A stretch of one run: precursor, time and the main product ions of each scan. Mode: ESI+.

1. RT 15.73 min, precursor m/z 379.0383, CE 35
#1 310.016/32
#2 310.982/100

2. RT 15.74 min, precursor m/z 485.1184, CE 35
#1 162.101/2
#2 172.057/1
#3 179.075/6
#4 199.064/2
#5 211.959/1
#6 236.206/2
#7 256.217/3
#8 272.237/1
#9 274.230/2
#10 281.139/10
#11 308.127/7
#12 322.203/4
#13 339.160/4
#14 355.984/100
#15 410.086/29
#16 467.094/22

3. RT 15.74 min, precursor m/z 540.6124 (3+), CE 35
#1 214.123/5
#2 217.146/2
#3 235.343/15
#4 253.169/8
#5 331.294/2
#6 352.015/2
#7 362.189/4
#8 379.158/100
#9 386.200/1
#10 402.167/1
#11 411.132/3
#12 419.402/4
#13 438.379/7
#14 482.030/12
#15 483.870/7
#16 497.913/6
#17 505.123/5
#18 522.987/15
#19 526.175/3
#20 626.188/4
#21 671.328/4
#22 675.865/4
#23 736.308/14
#24 802.007/3
#25 1136.537/2

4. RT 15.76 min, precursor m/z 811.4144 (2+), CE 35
#1 308.285/3
#2 421.282/1
#3 439.295/2
#4 456.213/2
#5 538.427/1
#6 555.264/1
#7 657.759/1
#8 666.146/12
#9 667.030/3
#10 671.401/2
#11 680.098/46
#12 680.970/5
#13 722.709/11
#14 723.552/2
#15 727.686/4
#16 728.634/1
#17 736.647/100
#18 737.533/15
#19 788.119/19
#20 789.026/3
#21 792.818/2
#22 793.713/8
#23 801.674/4
#24 994.366/4
#25 995.501/2
#26 1065.546/6
#27 1066.563/4
#28 1067.550/1
#29 1136.580/2
#30 1164.550/15
#31 1165.608/10
#32 1166.681/3
#33 1221.630/6
#34 1222.673/4
#35 1223.752/2
#36 1359.704/1

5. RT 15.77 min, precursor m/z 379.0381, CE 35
#1 309.923/29
#2 310.928/100

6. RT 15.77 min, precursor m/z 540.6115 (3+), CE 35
#1 156.223/2
#2 185.142/2
#3 235.112/8
#4 253.149/8
#5 273.282/2
#6 282.279/1
#7 334.294/1
#8 346.165/2
#9 360.037/1
#10 379.037/100
#11 404.218/4
#12 491.203/3
#13 494.789/4
#14 505.453/2
#15 516.423/2
#16 522.549/12
#17 523.444/2
#18 555.229/2
#19 736.367/11
#20 936.466/1

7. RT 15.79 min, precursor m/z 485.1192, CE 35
#1 162.166/3
#2 172.060/2
#3 177.826/1
#4 179.084/9
#5 199.160/3
#6 212.049/3
#7 215.156/1
#8 235.917/1
#9 253.069/2
#10 256.219/2
#11 257.232/2
#12 273.983/2
#13 281.126/10
#14 308.203/8
#15 322.247/2
#16 339.031/4
#17 356.099/100
#18 396.399/1
#19 410.181/30
#20 444.012/2
#21 467.080/18
#22 467.760/1

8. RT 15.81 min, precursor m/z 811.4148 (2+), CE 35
#1 308.217/3
#2 421.305/1
#3 439.069/2
#4 538.494/2
#5 555.480/2
#6 666.230/14
#7 667.084/3
#8 680.166/47
#9 681.019/18
#10 681.942/1
#11 714.424/1
#12 722.288/3
#13 723.019/15
#14 727.840/3
#15 728.656/2
#16 736.732/100
#17 737.558/25
#18 764.832/1
#19 780.457/1
#20 788.243/18
#21 789.036/6
#22 793.508/11
#23 794.293/3
#24 801.711/4
#25 802.462/2
#26 994.465/2
#27 995.559/2
#28 1065.469/5
#29 1066.573/6
#30 1067.556/2
#31 1164.523/12
#32 1165.569/15
#33 1166.536/5
#34 1221.690/4
#35 1222.586/6
#36 1223.689/3

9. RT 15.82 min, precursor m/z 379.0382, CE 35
#1 309.966/33
#2 310.964/100

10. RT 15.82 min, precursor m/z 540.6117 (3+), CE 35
#1 162.263/2
#2 172.330/1
#3 227.157/6
#4 235.232/31
#5 253.213/28
#6 277.333/1
#7 350.930/2
#8 368.097/1
#9 374.245/3
#10 379.140/100
#11 383.681/3
#12 397.146/3
#13 399.432/1
#14 404.675/1
#15 410.692/3
#16 414.176/1
#17 469.094/3
#18 471.931/2
#19 506.067/3
#20 513.153/2
#21 516.106/1
#22 522.158/4
#23 523.365/2
#24 650.427/3
#25 727.217/2
#26 736.394/13
#27 801.176/2
#28 810.761/1
#29 967.477/2

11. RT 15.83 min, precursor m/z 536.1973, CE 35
#1 210.266/69
#2 257.317/52
#3 267.784/45
#4 295.133/14
#5 311.158/13
#6 362.080/18
#7 377.754/15
#8 455.785/66
#9 488.218/13
#10 518.350/56
#11 519.011/11
#12 521.871/100

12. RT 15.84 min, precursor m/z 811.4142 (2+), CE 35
#1 308.161/3
#2 439.072/2
#3 456.230/2
#4 538.409/2
#5 555.312/1
#6 611.550/1
#7 626.404/1
#8 666.078/12
#9 666.954/3
#10 671.872/2
#11 679.847/26
#12 680.490/33
#13 681.590/2
#14 722.738/13
#15 723.723/3
#16 728.078/6
#17 736.636/100
#18 737.474/21
#19 780.478/2
#20 787.871/11
#21 788.530/11
#22 789.431/2
#23 793.178/6
#24 793.942/4
#25 801.792/5
#26 994.395/4
#27 995.716/2
#28 1065.477/7
#29 1066.486/4
#30 1067.610/1
#31 1164.571/16
#32 1165.587/11
#33 1166.558/4
#34 1221.634/7
#35 1222.623/5
#36 1223.801/2

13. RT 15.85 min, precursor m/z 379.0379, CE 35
#1 310.138/42
#2 311.021/100

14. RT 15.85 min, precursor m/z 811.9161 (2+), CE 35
#1 308.254/3
#2 421.283/2
#3 439.208/2
#4 456.240/3
#5 538.268/2
#6 666.263/12
#7 666.919/4
#8 672.046/2
#9 680.257/52
#10 681.033/17
#11 682.125/1
#12 723.091/14
#13 723.990/2
#14 727.731/5
#15 728.705/5
#16 736.797/100
#17 737.566/46
#18 781.386/2
#19 788.595/30
#20 789.590/3
#21 793.282/5
#22 794.042/8
#23 801.844/3
#24 802.452/5
#25 994.402/2
#26 995.396/4
#27 1065.401/4
#28 1066.468/10
#29 1067.502/3
#30 1164.553/9
#31 1165.555/22
#32 1166.509/9
#33 1167.689/2
#34 1221.653/3
#35 1222.649/9
#36 1223.601/4

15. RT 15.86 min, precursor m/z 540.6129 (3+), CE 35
#1 190.284/2
#2 207.567/3
#3 220.744/1
#4 235.194/28
#5 253.223/33
#6 341.513/3
#7 365.123/2
#8 372.520/6
#9 379.230/100
#10 408.932/2
#11 412.068/5
#12 448.031/1
#13 455.385/4
#14 481.110/3
#15 491.443/12
#16 496.917/2
#17 518.488/3
#18 522.236/2
#19 523.097/9
#20 727.683/3
#21 736.607/3

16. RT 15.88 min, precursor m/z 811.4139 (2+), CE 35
#1 308.182/3
#2 439.194/1
#3 456.246/2
#4 538.237/2
#5 626.338/1
#6 658.037/1
#7 665.772/5
#8 666.552/7
#9 679.911/26
#10 680.571/32
#11 681.394/3
#12 689.048/1
#13 690.985/2
#14 722.738/12
#15 723.541/2
#16 727.812/3
#17 728.583/2
#18 736.660/100
#19 737.453/25
#20 779.711/1
#21 788.189/15
#22 788.926/6
#23 793.126/5
#24 793.941/5
#25 802.153/3
#26 994.416/3
#27 995.480/2
#28 1065.401/5
#29 1066.503/5
#30 1164.527/12
#31 1165.536/15
#32 1166.451/3
#33 1167.486/1
#34 1221.720/5
#35 1222.598/5
#36 1223.576/2

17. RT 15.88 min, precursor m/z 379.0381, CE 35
#1 309.960/32
#2 310.958/100

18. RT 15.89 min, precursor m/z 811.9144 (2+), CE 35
#1 308.269/2
#2 439.185/1
#3 456.369/1
#4 538.304/1
#5 626.492/1
#6 666.219/9
#7 666.890/3
#8 671.529/2
#9 679.968/14
#10 680.575/34
#11 681.576/4
#12 691.501/1
#13 722.844/8
#14 723.497/4
#15 728.076/4
#16 728.967/2
#17 736.973/100
#18 737.958/9
#19 788.333/11
#20 789.009/8
#21 793.195/2
#22 794.010/8
#23 802.162/7
#24 994.481/2
#25 995.554/3
#26 996.633/2
#27 1065.528/4
#28 1066.494/6
#29 1067.527/3
#30 1164.495/5
#31 1165.576/14
#32 1166.542/7
#33 1167.496/1
#34 1221.583/3
#35 1222.597/6
#36 1223.630/2

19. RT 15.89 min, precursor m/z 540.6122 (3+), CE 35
#1 235.317/20
#2 253.229/54
#3 358.165/2
#4 379.078/100
#5 381.187/5
#6 386.326/2
#7 393.361/5
#8 396.391/7
#9 399.346/4
#10 406.186/6
#11 421.215/8
#12 442.213/4
#13 451.209/6
#14 495.122/3
#15 522.074/7
#16 523.271/8
#17 708.487/4
#18 736.475/7
#19 808.419/5

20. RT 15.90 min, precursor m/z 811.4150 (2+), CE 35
#1 308.212/3
#2 364.384/1
#3 421.372/1
#4 439.169/2
#5 456.184/2
#6 538.292/2
#7 665.761/5
#8 666.525/10
#9 671.608/1
#10 680.122/51
#11 680.977/11
#12 722.673/14
#13 723.488/2
#14 727.648/4
#15 728.521/2
#16 736.642/100
#17 737.488/23
#18 764.755/1
#19 788.186/18
#20 789.064/7
#21 793.173/5
#22 794.039/7
#23 801.738/5
#24 994.478/3
#25 995.378/4
#26 1065.565/8
#27 1066.515/6
#28 1067.574/2
#29 1147.719/1
#30 1164.608/16
#31 1165.579/11
#32 1166.724/5
#33 1221.602/5
#34 1222.619/6
#35 1223.524/2
#36 1358.630/1

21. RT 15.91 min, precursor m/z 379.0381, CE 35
#1 309.984/33
#2 310.924/100

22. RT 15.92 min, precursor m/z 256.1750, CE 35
#1 88.106/1
#2 130.142/1
#3 239.128/100

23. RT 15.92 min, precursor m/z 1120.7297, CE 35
#1 545.829/14
#2 574.122/7
#3 577.906/16
#4 721.510/27
#5 765.629/17
#6 779.083/13
#7 811.068/60
#8 863.792/13
#9 878.291/46
#10 879.089/14
#11 890.192/42
#12 912.685/23
#13 965.120/11
#14 989.087/23
#15 990.189/100
#16 1062.742/12

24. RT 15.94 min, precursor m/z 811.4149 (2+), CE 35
#1 308.311/3
#2 438.949/2
#3 456.164/2
#4 538.319/2
#5 666.189/16
#6 667.110/3
#7 671.610/1
#8 679.893/20
#9 680.533/39
#10 681.536/2
#11 682.590/2
#12 722.779/14
#13 723.478/4
#14 727.706/4
#15 728.345/3
#16 736.688/100
#17 737.474/23
#18 788.243/18
#19 788.981/6
#20 792.955/3
#21 793.632/10
#22 794.560/2
#23 801.845/6
#24 802.557/2
#25 994.430/3
#26 995.446/3
#27 1065.537/6
#28 1066.525/7
#29 1067.680/2
#30 1148.358/1
#31 1164.538/12
#32 1165.536/16
#33 1166.595/4
#34 1221.640/6
#35 1222.655/6
#36 1223.645/2

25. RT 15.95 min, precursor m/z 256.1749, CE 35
#1 88.251/2
#2 102.158/2
#3 130.253/2
#4 214.826/1
#5 239.143/100

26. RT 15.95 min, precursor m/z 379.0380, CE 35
#1 309.994/32
#2 310.966/100

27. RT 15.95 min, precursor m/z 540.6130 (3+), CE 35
#1 237.145/5
#2 253.420/6
#3 327.158/8
#4 361.993/4
#5 366.332/7
#6 379.196/100
#7 389.178/5
#8 390.957/5
#9 421.156/20
#10 442.324/1
#11 448.249/14
#12 471.765/7
#13 479.948/3
#14 481.425/9
#15 522.253/9
#16 523.218/38
#17 679.958/4
#18 728.015/6
#19 736.438/61
#20 778.600/6
#21 808.244/9
#22 852.785/3
#23 949.501/3

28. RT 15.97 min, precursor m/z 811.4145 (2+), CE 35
#1 308.261/3
#2 407.346/1
#3 439.202/2
#4 555.618/2
#5 658.559/1
#6 666.184/14
#7 667.065/5
#8 680.221/50
#9 680.996/14
#10 688.784/2
#11 714.280/1
#12 722.699/10
#13 723.545/5
#14 728.102/5
#15 728.958/2
#16 736.691/100
#17 737.481/28
#18 780.529/2
#19 788.240/18
#20 789.009/7
#21 793.550/10
#22 794.564/3
#23 801.908/5
#24 802.656/1
#25 994.479/5
#26 995.581/3
#27 1065.544/5
#28 1066.478/6
#29 1067.574/3
#30 1164.730/13
#31 1165.599/15
#32 1166.530/5
#33 1167.637/1
#34 1221.651/4
#35 1222.657/5
#36 1223.714/2

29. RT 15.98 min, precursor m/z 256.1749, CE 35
#1 88.155/1
#2 102.248/2
#3 116.190/1
#4 130.252/2
#5 239.202/100

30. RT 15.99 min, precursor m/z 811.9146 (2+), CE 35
#1 308.251/2
#2 456.207/2
#3 538.371/1
#4 555.263/1
#5 666.284/13
#6 667.140/4
#7 672.027/1
#8 680.227/42
#9 681.045/20
#10 682.315/1
#11 722.866/10
#12 723.595/6
#13 727.806/3
#14 728.480/4
#15 729.204/1
#16 736.810/100
#17 737.476/44
#18 738.505/2
#19 788.607/24
#20 789.470/3
#21 793.300/3
#22 794.108/7
#23 802.306/7
#24 994.481/3
#25 995.483/3
#26 1065.491/3
#27 1066.494/7
#28 1067.542/3
#29 1137.625/1
#30 1164.585/7
#31 1165.603/21
#32 1166.551/6
#33 1167.643/1
#34 1221.681/3
#35 1222.636/7
#36 1223.570/4

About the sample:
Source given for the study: Brassica oleracea var. capitata
Mass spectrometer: LTQ-FT (Thermo Fisher Scientific)
Run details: organism: Brassica oleracea var. capitata; tissue: leaf; cultivar: YR Tenkuu
Study: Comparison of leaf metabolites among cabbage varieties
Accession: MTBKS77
